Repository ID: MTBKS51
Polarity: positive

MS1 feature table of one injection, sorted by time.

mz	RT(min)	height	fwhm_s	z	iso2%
716.559	15.95	5.0e1	8	-	-
353.287	15.95	4.7e1	5	-	-
624.639	15.96	7.6e1	9	-	-
415.304	15.96	6.4e1	10	-	-
291.255	15.96	5.6e1	16	-	-
623.638	15.96	4.6e1	4	-	-
518.466	15.97	1.1e2	8	-	-
622.624	15.97	1.1e2	16	-	-
528.557	15.97	3.9e1	5	-	-
549.510	15.97	1.2e2	5	-	-
587.502	15.97	1.0e2	4	-	-
579.565	15.97	1.0e2	5	-	-
572.521	15.97	9.8e1	5	-	-
575.539	15.97	8.5e1	4	-	-
646.631	15.97	8.2e1	7	-	-
451.392	15.97	7.8e1	10	-	-
489.413	15.97	7.5e1	5	-	-
515.417	15.97	7.0e1	4	-	-
568.465	15.97	6.3e1	9	-	-
474.386	15.97	4.9e1	3	-	-
686.664	15.97	3.9e1	8	-	-
608.607	15.98	1.2e2	33	-	-
435.365	15.98	9.0e1	22	-	-
619.459	15.98	6.8e1	10	-	-
409.351	15.98	6.1e1	8	-	-
223.992	15.98	5.8e1	19	-	-
702.684	15.98	3.2e1	7	-	-
535.500	15.99	1.2e2	19	-	-
452.404	15.99	1.1e2	32	-	-
466.426	15.99	1.0e2	11	-	-
567.557	15.99	8.9e1	5	-	-
511.505	15.99	7.5e1	6	-	-
367.308	15.99	5.5e1	6	-	-
703.560	15.99	5.3e1	3	-	-
486.394	15.99	5.2e1	9	-	-
444.348	15.99	4.0e1	5	-	-
563.534	16.00	1.1e2	10	-	-
589.533	16.00	1.0e2	8	-	-
423.359	16.00	1.0e2	4	-	-
477.411	16.00	8.6e1	7	-	-
505.450	16.00	8.4e1	4	-	-
453.407	16.00	8.2e1	18	-	-
513.416	16.00	7.9e1	15	-	-
478.436	16.00	7.9e1	4	-	-
461.381	16.00	7.5e1	13	-	-
616.465	16.00	7.3e1	8	-	-
141.986	16.00	6.2e1	4	-	-
649.629	16.00	6.0e1	6	-	-
635.633	16.00	5.9e1	11	-	-
352.310	16.00	5.1e1	3	-	-
637.643	16.00	4.8e1	3	-	-
341.276	16.00	4.2e1	11	-	-
375.275	16.00	3.8e1	4	-	-
286.911	16.00	3.6e1	5	-	-
648.641	16.01	9.6e1	25	-	-
449.386	16.01	8.1e1	4	-	-
313.238	16.01	6.1e1	7	-	-
457.356	16.01	5.7e1	7	-	-
149.025	16.01	5.6e1	40	-	-
678.698	16.01	4.3e1	4	-	-
381.326	16.01	4.2e1	6	-	-
579.553	16.02	1.1e2	10	-	-
518.457	16.02	9.1e1	2	-	-
411.365	16.02	8.9e1	13	-	-
596.613	16.02	7.5e1	9	-	-
516.444	16.02	6.6e1	5	-	-
470.462	16.02	6.6e1	12	-	-
643.563	16.02	6.4e1	4	-	-
541.451	16.02	6.1e1	4	-	-
528.550	16.02	4.1e1	6	-	-
583.599	16.02	4.0e1	14	-	-
395.227	16.02	3.5e1	5	-	-
570.598	16.02	3.3e1	4	-	-
424.366	16.02	1.2e2	4	-	-
480.442	16.02	1.1e2	4	-	-
463.390	16.02	8.3e1	5	-	-
501.411	16.02	8.1e1	16	-	-
684.604	16.02	7.5e1	6	-	-
607.602	16.02	6.7e1	4	-	-
489.338	16.02	6.0e1	17	-	-
353.296	16.02	5.3e1	5	-	-
666.688	16.02	5.0e1	4	-	-
744.597	16.02	4.4e1	9	-	-
612.534	16.03	9.4e1	10	-	-
599.519	16.03	8.4e1	4	-	-
469.455	16.03	4.3e1	4	-	-
513.530	16.03	4.1e1	8	-	-
436.381	16.04	9.5e1	17	-	-
593.580	16.04	9.1e1	15	-	-
559.494	16.04	7.8e1	3	-	-
462.401	16.04	6.7e1	5	-	-
609.612	16.04	6.6e1	12	-	-
446.354	16.04	6.1e1	6	-	-
541.565	16.04	5.1e1	7	-	-
458.364	16.04	4.0e1	3	-	-
610.195	16.04	3.7e1	10	-	-
553.550	16.05	9.6e1	9	-	-
605.582	16.05	9.1e1	8	-	-
504.449	16.05	8.7e1	16	-	-
493.440	16.05	8.3e1	4	-	-
640.576	16.05	6.0e1	6	-	-
641.556	16.05	5.9e1	7	-	-
664.677	16.05	5.8e1	4	-	-
658.635	16.05	5.5e1	8	-	-
407.340	16.05	5.1e1	11	-	-
660.495	16.05	4.9e1	5	-	-
371.289	16.05	4.8e1	5	-	-
745.582	16.05	3.2e1	5	-	-
509.479	16.06	1.1e2	12	-	-
601.513	16.06	1.0e2	4	-	-
575.530	16.06	9.6e1	4	-	-
473.373	16.06	8.7e1	7	-	-
644.607	16.06	8.4e1	3	-	-
377.302	16.06	8.0e1	17	-	-
409.356	16.06	6.4e1	11	-	-
448.384	16.06	6.2e1	17	-	-
336.294	16.06	5.8e1	2	-	-
697.589	16.06	4.3e1	3	-	-
660.645	16.07	7.9e1	14	-	-
599.531	16.07	7.5e1	7	-	-
415.308	16.07	7.2e1	18	-	-
623.633	16.07	4.6e1	5	-	-
472.376	16.07	4.2e1	5	-	-
402.301	16.07	4.1e1	7	-	-
486.508	16.07	3.2e1	5	-	-
549.506	16.07	1.2e2	7	-	-
616.581	16.07	1.1e2	21	-	-
512.514	16.07	9.9e1	5	-	-
543.448	16.07	8.7e1	5	-	-
666.592	16.07	6.6e1	5	-	-
313.239	16.07	6.3e1	15	-	-
527.542	16.07	4.9e1	5	-	-
682.441	16.07	4.2e1	4	-	-
322.297	16.07	4.1e1	12	-	-
681.452	16.08	1.1e2	6	-	-
487.378	16.08	1.1e2	17	-	-
423.359	16.08	9.7e1	5	-	-
519.458	16.08	9.1e1	14	-	-
527.427	16.08	9.0e1	7	-	-
491.435	16.08	8.4e1	6	-	-
397.343	16.08	6.7e1	5	-	-
674.652	16.08	6.6e1	8	-	-
555.567	16.08	6.4e1	21	-	-
630.474	16.08	5.4e1	6	-	-
471.365	16.08	5.1e1	7	-	-
751.512	16.08	4.9e1	7	-	-
651.656	16.08	4.5e1	6	-	-
500.520	16.08	3.2e1	18	-	-
455.386	16.09	9.6e1	4	-	-
498.503	16.09	8.1e1	28	-	-
624.639	16.09	7.9e1	9	1	-
603.561	16.09	7.8e1	14	-	-
516.438	16.09	7.5e1	11	-	-
367.315	16.09	5.9e1	6	-	-
667.552	16.09	4.0e1	3	-	-
215.130	16.09	3.7e1	6	-	-
335.280	16.10	1.1e2	13	-	-
494.458	16.10	1.1e2	4	-	-
559.486	16.10	9.2e1	5	-	-
610.624	16.10	9.2e1	20	-	-
585.480	16.10	9.2e1	6	-	-
530.452	16.10	8.8e1	31	-	-
439.390	16.10	8.4e1	9	-	-
433.353	16.10	7.0e1	15	-	-
700.582	16.10	6.7e1	4	-	-
668.625	16.10	5.0e1	4	-	-
355.300	16.10	4.8e1	4	-	-
690.694	16.10	4.3e1	5	-	-
426.397	16.11	9.8e1	6	-	-
475.394	16.11	9.7e1	12	-	-
366.323	16.11	9.6e1	6	-	-
481.440	16.11	9.6e1	4	-	-
584.498	16.11	9.5e1	11	-	-
465.408	16.11	9.5e1	15	-	-
473.368	16.11	9.0e1	23	-	-
619.586	16.11	7.2e1	4	-	-
585.504	16.11	7.2e1	4	-	-
427.393	16.11	6.6e1	4	-	-
141.959	16.11	4.8e1	9	-	-
742.630	16.11	4.2e1	9	-	-
477.409	16.12	9.6e1	13	-	-
646.618	16.12	9.5e1	25	1	-
425.374	16.12	8.8e1	17	-	-
475.400	16.12	8.3e1	7	-	-
479.426	16.12	8.3e1	14	-	-
450.398	16.12	8.3e1	24	-	-
495.461	16.12	8.3e1	14	-	-
435.370	16.12	7.8e1	6	-	-
517.446	16.12	7.7e1	10	-	-
446.346	16.12	7.0e1	5	-	-
575.414	16.12	6.4e1	5	-	-
614.578	16.12	5.5e1	3	-	-
631.487	16.12	4.6e1	11	-	-
451.392	16.13	9.8e1	20	-	-
648.632	16.13	9.2e1	5	-	-
599.516	16.13	9.0e1	4	-	-
544.480	16.13	7.5e1	4	-	-
533.375	16.13	7.3e1	17	-	-
476.418	16.13	7.1e1	11	-	-
353.291	16.13	5.6e1	12	-	-
